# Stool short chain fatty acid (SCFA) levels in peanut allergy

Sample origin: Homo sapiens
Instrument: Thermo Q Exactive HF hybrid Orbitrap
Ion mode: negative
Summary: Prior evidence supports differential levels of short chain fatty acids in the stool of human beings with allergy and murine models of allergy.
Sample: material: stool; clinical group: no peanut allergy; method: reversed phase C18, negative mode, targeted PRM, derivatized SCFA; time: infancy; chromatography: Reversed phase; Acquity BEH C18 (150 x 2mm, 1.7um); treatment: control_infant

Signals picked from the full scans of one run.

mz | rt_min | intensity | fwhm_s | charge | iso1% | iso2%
243.0114 | 9.13 | 5.2e3 | 8 | - | - | -
198.9223 | 9.13 | 4.8e3 | 3 | - | - | -
243.1481 | 9.13 | 9.7e3 | 3 | - | - | -
207.9845 | 9.13 | 5.1e3 | 8 | - | - | -
411.1855 | 9.13 | 1.1e4 | 3 | - | - | -
291.1666 | 9.13 | 6.8e3 | 3 | - | - | -
222.0519 | 9.13 | 5.2e3 | 2 | - | - | -
301.0310 | 9.14 | 5.1e3 | 2 | - | - | -
262.0473 | 9.15 | 1.1e4 | 3 | - | - | -
465.2395 | 9.15 | 8.2e3 | 3 | - | - | -
324.1761 | 9.15 | 7.3e3 | 3 | - | - | -
228.9636 | 9.15 | 6.3e3 | 6 | - | - | -
479.0733 | 9.15 | 2.7e4 | 3 | - | - | -
339.9116 | 9.15 | 8.2e3 | 5 | - | - | -
398.8872 | 9.15 | 7.8e3 | 31 | - | - | -
451.1148 | 9.16 | 1.7e4 | 2 | - | - | -
425.0861 | 9.16 | 1.2e4 | 2 | - | - | -
252.0627 | 9.16 | 5.1e3 | 2 | - | - | -
481.0703 | 9.16 | 8.3e3 | 3 | - | - | -
235.9952 | 9.16 | 6.6e3 | 3 | - | - | -
433.8374 | 9.16 | 5.0e3 | 7 | - | - | -
487.2382 | 9.17 | 1.6e4 | 3 | - | - | -
478.1337 | 9.17 | 1.6e4 | 3 | - | - | -
451.2710 | 9.17 | 5.2e3 | 1 | - | - | -
168.0021 | 9.17 | 5.0e3 | 3 | - | - | -
364.0794 | 9.17 | 6.5e3 | 2 | - | - | -
323.9387 | 9.17 | 5.6e3 | 26 | - | - | -
363.8764 | 9.17 | 4.9e3 | 3 | - | - | -
180.9292 | 9.18 | 9.8e3 | 6 | - | - | -
207.9185 | 9.18 | 6.9e3 | 6 | - | - | -
209.0851 | 9.18 | 1.8e4 | 6 | - | - | -
282.1100 | 9.18 | 1.2e4 | 3 | - | - | -
304.0920 | 9.18 | 1.0e4 | 3 | - | - | -
408.2248 | 9.18 | 8.6e3 | 2 | - | - | -
209.9188 | 9.18 | 6.9e3 | 21 | - | - | -
332.9953 | 9.19 | 1.8e4 | 2 | - | - | -
350.0976 | 9.19 | 1.6e4 | 2 | - | - | -
196.9216 | 9.19 | 1.0e4 | 59 | - | - | -
320.8914 | 9.19 | 9.5e3 | 48 | - | - | -
314.8745 | 9.19 | 9.1e3 | 18 | - | - | -
237.1013 | 9.19 | 1.6e4 | 3 | - | - | -
187.9414 | 9.19 | 1.3e4 | 61 | - | - | -
339.2004 | 9.19 | 1.1e4 | 30 | - | - | -
334.9931 | 9.19 | 1.1e4 | 3 | - | - | -
327.8975 | 9.19 | 6.9e3 | 57 | - | - | -
317.8926 | 9.19 | 6.4e3 | 1 | - | - | -
256.9374 | 9.19 | 5.5e3 | 37 | - | - | -
435.8948 | 9.19 | 5.2e3 | 7 | - | - | -
326.1882 | 9.19 | 1.5e4 | 27 | - | - | -
160.9348 | 9.19 | 9.7e3 | 30 | - | - | -
180.8125 | 9.19 | 6.0e3 | 4 | - | - | -
273.0845 | 9.20 | 1.3e4 | 3 | - | - | -
324.8828 | 9.20 | 9.5e3 | 49 | - | - | -
191.1074 | 9.20 | 8.0e3 | 2 | - | - | -
458.8626 | 9.20 | 7.5e3 | 2 | - | - | -
475.8606 | 9.20 | 5.5e3 | 14 | - | - | -
400.9100 | 9.20 | 6.7e3 | 9 | - | - | -
154.9275 | 9.20 | 5.4e3 | 3 | - | - | -
339.9121 | 9.21 | 1.1e4 | 2 | - | - | -
229.9373 | 9.21 | 9.1e3 | 54 | - | - | -
405.8771 | 9.21 | 8.6e3 | 10 | - | - | -
216.9665 | 9.21 | 5.8e3 | 11 | - | - | -
297.9013 | 9.22 | 2.1e4 | 62 | - | - | -
311.1692 | 9.22 | 1.9e4 | 31 | - | - | -
174.9960 | 9.23 | 2.4e4 | 3 | - | - | -
475.1227 | 9.24 | 2.6e4 | 3 | - | - | -
391.0926 | 9.25 | 2.7e4 | 2 | - | - | -
256.9554 | 9.25 | 2.4e4 | 73 | - | - | -
346.0471 | 9.26 | 2.8e4 | 5 | - | - | -
174.9143 | 9.26 | 2.7e4 | 5 | - | - | -
337.0577 | 9.26 | 2.0e4 | 5 | - | - | -
229.1655 | 9.26 | 1.7e4 | 5 | - | - | -
164.9282 | 9.26 | 1.6e4 | 4 | - | - | -
151.0393 | 9.27 | 2.5e4 | 5 | - | - | -
317.9518 | 9.27 | 2.4e4 | 7 | - | - | -
488.8950 | 9.27 | 2.3e4 | 5 | - | - | -
181.9314 | 9.28 | 2.4e4 | 4 | - | - | -
372.0231 | 9.28 | 1.9e4 | 6 | - | - | -
278.1187 | 9.29 | 2.7e4 | 2 | - | - | -
401.9263 | 9.29 | 2.0e4 | 3 | - | - | -
259.9097 | 9.29 | 1.6e4 | 12 | - | - | -
172.9408 | 9.29 | 2.6e4 | 18 | - | - | -
275.8801 | 9.29 | 2.5e4 | 13 | - | - | -
369.9062 | 9.29 | 1.2e4 | 13 | - | - | -
187.0972 | 9.30 | 2.1e4 | 14 | - | - | -
302.8996 | 9.30 | 1.9e4 | 13 | - | - | -
286.9703 | 9.30 | 1.3e4 | 11 | - | - | -
209.9352 | 9.30 | 1.3e4 | 12 | - | - | -
436.8779 | 9.30 | 1.6e4 | 12 | - | - | -
482.2728 | 9.30 | 1.5e4 | 1 | - | - | -
292.9873 | 9.30 | 1.3e4 | 7 | - | - | -
447.1883 | 9.30 | 1.1e4 | 3 | - | - | -
172.9819 | 9.30 | 8.1e3 | 1 | - | - | -
343.0432 | 9.31 | 1.3e4 | 1 | - | - | -
411.8944 | 9.31 | 1.0e4 | 10 | - | - | -
407.8729 | 9.31 | 8.7e3 | 11 | - | - | -
185.9157 | 9.31 | 7.3e3 | 10 | - | - | -
154.9898 | 9.31 | 1.3e4 | 12 | - | - | -
463.8968 | 9.31 | 9.8e3 | 2 | - | - | -
205.8395 | 9.32 | 1.9e4 | 11 | - | - | -
292.9094 | 9.32 | 1.2e4 | 11 | - | - | -
214.8919 | 9.32 | 1.0e4 | 5 | - | - | -
201.9059 | 9.32 | 8.3e3 | 10 | - | - | -
424.8190 | 9.32 | 7.4e3 | 10 | - | - | -
343.0549 | 9.32 | 6.7e3 | 3 | - | - | -
334.0034 | 9.32 | 6.4e3 | 2 | - | - | -
263.8897 | 9.32 | 6.3e3 | 9 | - | - | -
237.1015 | 9.32 | 2.6e4 | 3 | - | - | -
240.9111 | 9.32 | 1.2e4 | 10 | - | - | -
190.9469 | 9.32 | 1.2e4 | 12 | - | - | -
449.0149 | 9.32 | 1.1e4 | 3 | - | - | -
174.9156 | 9.32 | 1.1e4 | 2 | - | - | -
181.0157 | 9.32 | 1.1e4 | 5 | - | - | -
282.9540 | 9.32 | 9.7e3 | 10 | - | - | -
234.9344 | 9.32 | 7.4e3 | 10 | - | - | -
273.9238 | 9.32 | 6.9e3 | 3 | - | - | -
248.9189 | 9.32 | 6.8e3 | 10 | - | - | -
197.9228 | 9.32 | 6.8e3 | 10 | - | - | -
204.9367 | 9.32 | 6.5e3 | 10 | - | - | -
301.9347 | 9.32 | 5.4e3 | 2 | - | - | -
420.8420 | 9.32 | 2.4e4 | 12 | - | - | -
174.9966 | 9.32 | 2.1e4 | 10 | - | - | -
350.0975 | 9.32 | 1.7e4 | 3 | - | - | -
325.9016 | 9.32 | 1.2e4 | 11 | - | - | -
337.8896 | 9.32 | 1.1e4 | 10 | - | - | -
429.8604 | 9.32 | 1.0e4 | 6 | - | - | -
265.8514 | 9.32 | 9.5e3 | 11 | - | - | -
163.9407 | 9.32 | 9.4e3 | 11 | - | - | -
469.2272 | 9.32 | 9.0e3 | 2 | - | - | -
323.9098 | 9.32 | 7.4e3 | 6 | - | - | -
312.9359 | 9.32 | 7.4e3 | 10 | - | - | -
230.9000 | 9.32 | 6.8e3 | 10 | - | - | -
309.8705 | 9.32 | 6.2e3 | 10 | - | - | -
274.9607 | 9.32 | 5.5e3 | 10 | - | - | -
290.8739 | 9.32 | 5.3e3 | 9 | - | - | -
370.9984 | 9.32 | 5.0e3 | 2 | - | - | -
282.1099 | 9.33 | 2.5e4 | 3 | - | - | -
332.9953 | 9.33 | 2.4e4 | 3 | - | - | -
244.9856 | 9.33 | 1.6e4 | 13 | - | - | -
334.9931 | 9.33 | 1.4e4 | 3 | - | - | -
304.0920 | 9.33 | 1.4e4 | 3 | - | - | -
257.9193 | 9.33 | 1.2e4 | 11 | - | - | -
252.9969 | 9.33 | 1.1e4 | 11 | - | - | -
339.9103 | 9.33 | 8.0e3 | 6 | - | - | -
191.9297 | 9.33 | 6.9e3 | 6 | - | - | -
327.8975 | 9.33 | 6.6e3 | 10 | - | - | -
254.9266 | 9.33 | 5.4e3 | 3 | - | - | -
469.0711 | 9.33 | 5.3e3 | 2 | - | - | -
316.0305 | 9.33 | 5.0e3 | 1 | - | - | -
208.0614 | 9.33 | 1.3e4 | 11 | - | - | -
266.9243 | 9.33 | 1.1e4 | 10 | - | - | -
250.8877 | 9.33 | 9.4e3 | 11 | - | - | -
308.1257 | 9.33 | 7.4e3 | 3 | - | - | -
267.8484 | 9.33 | 7.3e3 | 9 | - | - | -
350.8590 | 9.33 | 6.9e3 | 10 | - | - | -
243.0104 | 9.33 | 6.2e3 | 6 | - | - | -
434.0978 | 9.33 | 5.8e3 | 2 | - | - | -
410.8788 | 9.33 | 5.7e3 | 2 | - | - | -
323.9009 | 9.33 | 5.6e3 | 9 | - | - | -
183.9127 | 9.33 | 5.2e3 | 3 | - | - | -
215.0097 | 9.34 | 2.7e4 | 2 | - | - | -
356.8313 | 9.34 | 8.8e3 | 11 | - | - | -
191.1074 | 9.34 | 6.8e3 | 10 | - | - | -
174.0015 | 9.34 | 6.5e3 | 9 | - | - | -
247.9239 | 9.35 | 1.4e4 | 12 | - | - | -
273.1713 | 9.35 | 6.1e3 | 3 | - | - | -
288.9370 | 9.35 | 6.9e3 | 10 | - | - | -
165.8938 | 9.36 | 1.2e4 | 11 | - | - | -
228.9029 | 9.36 | 7.8e3 | 10 | - | - | -
345.8647 | 9.36 | 5.9e3 | 7 | - | - | -
219.9500 | 9.36 | 1.2e4 | 12 | - | - | -
227.9668 | 9.36 | 5.0e3 | 7 | - | - | -
219.8625 | 9.36 | 5.0e3 | 8 | - | - | -
215.9301 | 9.37 | 2.0e4 | 3 | - | - | -
326.1882 | 9.37 | 1.9e4 | 13 | - | - | -
154.9954 | 9.37 | 1.5e4 | 13 | - | - | -
241.8826 | 9.37 | 1.2e4 | 10 | - | - | -
248.8872 | 9.37 | 8.3e3 | 6 | - | - | -
209.8336 | 9.37 | 8.1e3 | 9 | - | - | -
197.9399 | 9.37 | 7.9e3 | 10 | - | - | -
375.8443 | 9.37 | 6.5e3 | 9 | - | - | -
242.8761 | 9.37 | 5.8e3 | 10 | - | - | -
354.8969 | 9.37 | 5.0e3 | 4 | - | - | -
239.1290 | 9.37 | 4.8e3 | 6 | - | - | -
217.9281 | 9.37 | 2.2e4 | 3 | - | - | -
160.9348 | 9.37 | 1.1e4 | 11 | - | - | -
234.1582 | 9.37 | 5.1e3 | 10 | - | - | -
199.8992 | 9.38 | 8.3e3 | 10 | - | - | -
284.9324 | 9.38 | 5.0e3 | 8 | - | - | -
160.8920 | 9.38 | 4.8e3 | 5 | - | - | -
497.3495 | 9.38 | 1.4e4 | 2 | 1 | 39 | -
271.9023 | 9.38 | 5.7e3 | 9 | - | - | -
402.1870 | 9.38 | 5.5e3 | 3 | - | - | -
166.9073 | 9.38 | 5.4e3 | 10 | - | - | -
237.9078 | 9.38 | 5.0e3 | 9 | - | - | -
325.8627 | 9.39 | 8.6e3 | 10 | - | - | -
364.8785 | 9.39 | 4.9e3 | 5 | - | - | -
217.8655 | 9.39 | 2.7e4 | 10 | - | - | -
331.9330 | 9.39 | 2.7e4 | 14 | - | - | -
174.9142 | 9.39 | 2.0e4 | 6 | - | - | -
235.8616 | 9.39 | 1.3e4 | 6 | - | - | -
277.9146 | 9.39 | 1.2e4 | 12 | - | - | -
286.9086 | 9.39 | 1.1e4 | 11 | - | - | -
405.8770 | 9.39 | 7.8e3 | 11 | - | - | -
198.9224 | 9.39 | 6.0e3 | 3 | - | - | -
162.8384 | 9.39 | 5.7e3 | 8 | - | - | -
211.0974 | 9.39 | 5.4e3 | 10 | - | - | -
162.8928 | 9.39 | 5.3e3 | 11 | - | - | -
433.8375 | 9.39 | 5.1e3 | 4 | - | - | -
187.8732 | 9.39 | 4.9e3 | 8 | - | - | -
318.8754 | 9.40 | 7.7e3 | 9 | - | - | -
202.9607 | 9.40 | 7.0e3 | 9 | - | - | -
321.9431 | 9.40 | 6.7e3 | 9 | - | - | -
329.0647 | 9.40 | 5.1e3 | 2 | - | - | -
482.8782 | 9.40 | 5.1e3 | 8 | - | - | -
271.9214 | 9.40 | 2.1e4 | 12 | - | - | -
273.9189 | 9.40 | 9.5e3 | 8 | - | - | -
157.0863 | 9.40 | 6.3e3 | 9 | - | - | -
411.8555 | 9.40 | 6.1e3 | 3 | - | - | -
415.1128 | 9.40 | 9.2e3 | 3 | - | - | -
261.8927 | 9.40 | 8.0e3 | 9 | - | - | -
342.9481 | 9.40 | 7.5e3 | 9 | - | - | -
430.9766 | 9.40 | 7.2e3 | 1 | - | - | -
411.0067 | 9.40 | 5.7e3 | 3 | - | - | -
191.9307 | 9.40 | 5.7e3 | 9 | - | - | -
160.8414 | 9.40 | 5.5e3 | 8 | - | - | -
395.0729 | 9.40 | 5.5e3 | 2 | - | - | -
156.8946 | 9.40 | 5.4e3 | 4 | - | - | -
180.9231 | 9.41 | 2.3e4 | 14 | - | - | -
332.0776 | 9.41 | 1.7e4 | 3 | - | - | -
307.8910 | 9.41 | 1.3e4 | 11 | - | - | -
476.0030 | 9.41 | 9.0e3 | 3 | - | - | -
467.0554 | 9.41 | 8.6e3 | 3 | - | - | -
461.0387 | 9.41 | 7.0e3 | 2 | - | - | -
466.9531 | 9.41 | 6.5e3 | 2 | - | - | -
413.0047 | 9.41 | 6.2e3 | 1 | - | - | -
360.9749 | 9.41 | 6.0e3 | 10 | - | - | -
475.8606 | 9.41 | 6.0e3 | 5 | - | - | -
267.8872 | 9.41 | 5.2e3 | 5 | - | - | -
293.8853 | 9.41 | 1.5e4 | 11 | - | - | -
399.9205 | 9.41 | 1.1e4 | 10 | - | - | -
207.9185 | 9.41 | 7.5e3 | 4 | - | - | -
164.0459 | 9.41 | 7.5e3 | 10 | - | - | -
210.9369 | 9.41 | 5.9e3 | 9 | - | - | -
226.9008 | 9.41 | 5.2e3 | 2 | - | - | -
326.8550 | 9.41 | 5.1e3 | 6 | - | - | -
323.9387 | 9.41 | 4.9e3 | 2 | - | - | -
392.8704 | 9.42 | 6.1e3 | 9 | - | - | -
312.1726 | 9.42 | 5.5e3 | 4 | - | - | -
210.9294 | 9.42 | 5.3e3 | 5 | - | - | -
283.9137 | 9.42 | 1.4e4 | 12 | - | - | -
388.8920 | 9.42 | 7.8e3 | 10 | - | - | -
333.8954 | 9.42 | 7.3e3 | 8 | - | - | -
223.9020 | 9.42 | 7.2e3 | 10 | - | - | -
218.9703 | 9.42 | 5.3e3 | 7 | - | - | -
163.8967 | 9.43 | 2.8e4 | 11 | - | - | -
339.8851 | 9.43 | 9.5e3 | 7 | - | - | -
339.9115 | 9.43 | 6.9e3 | 7 | - | - | -
351.9014 | 9.43 | 6.9e3 | 9 | - | - | -
245.2303 | 9.43 | 6.4e3 | 7 | - | - | -
225.9157 | 9.43 | 6.4e3 | 8 | - | - | -
216.9665 | 9.43 | 6.2e3 | 6 | - | - | -
272.9446 | 9.43 | 5.7e3 | 5 | - | - | -
392.8470 | 9.43 | 4.8e3 | 7 | - | - | -
174.9969 | 9.43 | 1.9e4 | 3 | - | - | -
235.9910 | 9.43 | 1.2e4 | 3 | - | - | -
181.0162 | 9.43 | 9.4e3 | 3 | - | - | -
196.9408 | 9.43 | 9.4e3 | 11 | - | - | -
282.9501 | 9.44 | 9.8e3 | 11 | - | - | -
222.8859 | 9.44 | 5.4e3 | 4 | - | - | -
301.9348 | 9.44 | 5.2e3 | 2 | - | - | -
207.8365 | 9.44 | 2.0e4 | 11 | - | - | -
253.9553 | 9.44 | 1.9e4 | 11 | - | - | -
327.9745 | 9.44 | 1.1e4 | 10 | - | - | -
329.8390 | 9.44 | 7.3e3 | 10 | - | - | -
200.9329 | 9.44 | 6.5e3 | 10 | - | - | -
191.9315 | 9.44 | 6.3e3 | 3 | - | - | -
239.0150 | 9.44 | 5.2e3 | 8 | - | - | -
361.8729 | 9.45 | 1.8e4 | 13 | - | - | -
305.9181 | 9.45 | 1.3e4 | 11 | - | - | -
269.0858 | 9.45 | 1.0e4 | 4 | - | - | -
182.8996 | 9.45 | 8.7e3 | 11 | - | - | -
300.0996 | 9.45 | 7.6e3 | 2 | - | - | -
269.9066 | 9.45 | 6.6e3 | 9 | - | - | -
433.8375 | 9.45 | 5.6e3 | 2 | - | - | -
264.9096 | 9.45 | 5.3e3 | 4 | - | - | -
352.8727 | 9.45 | 5.3e3 | 10 | - | - | -
485.0604 | 9.45 | 4.9e3 | 2 | - | - | -
322.9048 | 9.45 | 4.8e3 | 4 | - | - | -
308.9167 | 9.45 | 1.8e4 | 13 | - | - | -
330.8997 | 9.45 | 1.7e4 | 12 | - | - | -
265.8903 | 9.45 | 1.4e4 | 11 | - | - | -
320.9042 | 9.45 | 1.1e4 | 10 | - | - | -
171.9465 | 9.45 | 7.8e3 | 6 | - | - | -
325.9069 | 9.45 | 7.0e3 | 11 | - | - | -
430.8622 | 9.45 | 6.8e3 | 10 | - | - | -
362.9416 | 9.45 | 6.7e3 | 10 | - | - | -
222.9836 | 9.45 | 6.5e3 | 10 | - | - | -
275.9065 | 9.45 | 6.3e3 | 9 | - | - | -
401.8832 | 9.45 | 4.9e3 | 4 | - | - | -
189.9208 | 9.46 | 1.9e4 | 13 | - | - | -
196.9216 | 9.46 | 1.0e4 | 10 | - | - | -
180.8126 | 9.46 | 5.7e3 | 3 | - | - | -
207.8777 | 9.46 | 5.4e3 | 10 | - | - | -
246.8864 | 9.46 | 1.8e4 | 13 | - | - | -
497.3495 | 9.46 | 1.8e4 | 2 | - | - | -
210.9835 | 9.46 | 7.4e3 | 12 | - | - | -
458.8627 | 9.46 | 6.9e3 | 10 | - | - | -
300.9197 | 9.46 | 6.4e3 | 8 | - | - | -
481.8776 | 9.46 | 5.3e3 | 9 | - | - | -
316.8752 | 9.46 | 5.0e3 | 3 | - | - | -
348.8599 | 9.46 | 4.8e3 | 3 | - | - | -
301.9187 | 9.47 | 2.1e4 | 12 | - | - | -
359.8718 | 9.47 | 2.0e4 | 13 | - | - | -
322.8873 | 9.47 | 1.9e4 | 12 | - | - | -
182.9213 | 9.47 | 1.1e4 | 11 | - | - | -
294.9856 | 9.47 | 1.1e4 | 10 | - | - | -
339.9124 | 9.47 | 8.5e3 | 3 | - | - | -
366.8880 | 9.47 | 5.8e3 | 5 | - | - | -
200.9978 | 9.47 | 1.0e4 | 12 | - | - | -
417.9258 | 9.47 | 7.4e3 | 11 | - | - | -
240.0593 | 9.48 | 2.4e4 | 1 | - | - | -
365.9853 | 9.49 | 2.2e4 | 5 | - | - | -
337.0175 | 9.49 | 1.2e4 | 1 | - | - | -
320.8868 | 9.50 | 1.4e4 | 10 | - | - | -
152.0458 | 9.50 | 2.9e4 | 5 | - | - | -
331.0199 | 9.50 | 2.5e4 | 5 | - | - | -
278.0939 | 9.50 | 2.3e4 | 2 | - | - | -
427.8591 | 9.50 | 2.1e4 | 14 | - | - | -
369.0814 | 9.51 | 2.8e4 | 4 | - | - | -
442.0047 | 9.51 | 2.3e4 | 3 | - | - | -
340.0093 | 9.51 | 2.1e4 | 6 | - | - | -
382.0508 | 9.52 | 2.8e4 | 4 | - | - | -
375.0987 | 9.52 | 2.6e4 | 5 | - | - | -
282.9368 | 9.52 | 2.5e4 | 3 | - | - | -
303.1166 | 9.53 | 2.9e4 | 5 | - | - | -
304.1425 | 9.53 | 2.7e4 | 4 | - | - | -
478.2476 | 9.53 | 2.5e4 | 2 | - | - | -
174.9970 | 9.53 | 2.2e4 | 6 | - | - | -
223.1281 | 9.54 | 1.6e4 | 4 | - | - | -
174.9147 | 9.54 | 2.4e4 | 10 | - | - | -
346.0429 | 9.55 | 2.5e4 | 5 | - | - | -
278.0940 | 9.55 | 1.2e4 | 1 | - | - | -
237.1076 | 9.56 | 2.4e4 | 2 | - | - | -
187.1335 | 9.56 | 1.0e4 | 2 | - | - | -
196.9409 | 9.56 | 9.6e3 | 9 | - | - | -
281.1376 | 9.56 | 1.6e4 | 6 | - | - | -
421.0913 | 9.56 | 9.1e3 | 2 | - | - | -
379.2346 | 9.56 | 7.6e3 | 11 | - | - | -
225.1496 | 9.57 | 1.7e4 | 5 | - | - | -
427.1017 | 9.57 | 1.1e4 | 3 | - | - | -
334.9119 | 9.57 | 8.7e3 | 6 | - | - | -
178.8149 | 9.57 | 1.6e4 | 14 | - | - | -
429.1536 | 9.58 | 2.3e4 | 2 | - | - | -
446.0899 | 9.58 | 5.9e3 | 2 | - | - | -
489.8303 | 9.58 | 5.6e3 | 3 | - | - | -
266.1312 | 9.58 | 5.5e3 | 2 | - | - | -
171.0194 | 9.58 | 5.2e3 | 2 | - | - | -
187.9340 | 9.58 | 6.9e3 | 10 | - | - | -
242.1763 | 9.59 | 9.8e3 | 9 | - | - | -
360.9750 | 9.59 | 5.4e3 | 20 | - | - | -
276.9225 | 9.59 | 5.3e3 | 3 | - | - | -
355.8559 | 9.59 | 5.8e3 | 12 | - | - | -
418.8468 | 9.59 | 5.0e3 | 2 | - | - | -
308.1568 | 9.60 | 1.4e4 | 9 | - | - | -
227.1289 | 9.60 | 1.2e4 | 4 | - | - | -
199.8985 | 9.60 | 7.5e3 | 11 | - | - | -
254.9213 | 9.60 | 6.9e3 | 5 | - | - | -
182.9212 | 9.60 | 1.1e4 | 5 | - | - | -
274.9608 | 9.60 | 6.6e3 | 5 | - | - | -
243.1480 | 9.60 | 5.9e3 | 5 | - | - | -
160.8414 | 9.60 | 5.8e3 | 9 | - | - | -
174.9968 | 9.60 | 2.0e4 | 6 | - | - | -
156.8947 | 9.60 | 5.2e3 | 2 | - | - | -
207.9759 | 9.60 | 5.1e3 | 11 | - | - | -
261.9202 | 9.60 | 4.8e3 | 2 | - | - | -
218.9703 | 9.60 | 4.8e3 | 8 | - | - | -
235.9910 | 9.61 | 1.4e4 | 5 | - | - | -
181.0160 | 9.61 | 1.0e4 | 5 | - | - | -
196.9467 | 9.61 | 8.3e3 | 30 | - | - | -
427.1380 | 9.61 | 7.4e3 | 2 | - | - | -
243.0107 | 9.61 | 5.2e3 | 4 | - | - | -
168.0297 | 9.61 | 1.0e4 | 8 | - | - | -
323.9009 | 9.61 | 5.8e3 | 17 | - | - | -
220.9128 | 9.61 | 5.5e3 | 6 | - | - | -
239.9351 | 9.61 | 5.2e3 | 2 | - | - | -
492.8066 | 9.61 | 5.0e3 | 14 | - | - | -
307.8565 | 9.62 | 1.1e4 | 54 | - | - | -
308.9076 | 9.62 | 4.8e3 | 8 | - | - | -
209.9212 | 9.62 | 6.5e3 | 19 | - | - | -
172.9820 | 9.62 | 6.3e3 | 13 | - | - | -
316.8879 | 9.62 | 5.5e3 | 15 | - | - | -
171.9802 | 9.63 | 1.3e4 | 3 | - | - | -
318.0624 | 9.63 | 9.3e3 | 4 | - | - | -
275.9065 | 9.63 | 7.5e3 | 5 | - | - | -
445.8323 | 9.63 | 5.8e3 | 9 | - | - | -
312.1726 | 9.63 | 5.8e3 | 9 | - | - | -
214.0185 | 9.63 | 5.3e3 | 9 | - | - | -
366.8881 | 9.63 | 6.2e3 | 7 | - | - | -
363.8893 | 9.63 | 5.6e3 | 4 | - | - | -
